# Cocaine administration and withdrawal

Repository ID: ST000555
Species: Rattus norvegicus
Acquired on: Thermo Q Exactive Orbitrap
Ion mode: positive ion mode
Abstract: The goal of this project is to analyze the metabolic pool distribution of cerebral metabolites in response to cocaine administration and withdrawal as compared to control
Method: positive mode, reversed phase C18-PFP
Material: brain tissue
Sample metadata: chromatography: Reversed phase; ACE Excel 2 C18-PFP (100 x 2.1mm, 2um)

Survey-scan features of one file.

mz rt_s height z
226.1 271 9.6e5 -
209.2 271 3.9e5 -
227.1 271 3.4e5 1
199.2 271 2.9e5 1
322.2 272 1.5e5 1
408.3 276 3.8e5 1
95.6 277 1.8e5 -
223.1 278 1.4e5 -
256.0 284 6.1e5 1
239.2 284 2.7e5 1
158.2 285 6.2e5 1
396.0 286 2.4e5 1
279.1 288 2.8e5 1
909.2 290 2.0e5 -
924.8 290 2.0e5 -
944.8 291 1.5e5 -
225.3 293 6.5e5 1
95.5 295 1.5e5 -
374.9 296 2.1e5 1
374.3 296 1.4e5 -
209.2 298 6.2e5 1
468.1 299 4.7e5 1
473.4 299 1.6e5 1
179.2 299 1.3e5 -
300.1 303 1.4e5 -
271.2 304 1.3e5 -
330.0 304 3.1e5 1
335.3 304 1.5e5 1
234.0 304 1.4e5 -
306.2 305 8.4e6 1
289.0 305 1.3e6 1
311.3 305 7.8e5 1
288.3 305 2.0e5 -
217.0 305 1.4e5 -
145.1 305 1.6e5 -
334.0 305 1.3e5 -
540.2 307 3.6e5 1
198.9 307 1.9e5 -
342.0 307 3.1e5 1
325.0 307 1.6e5 -
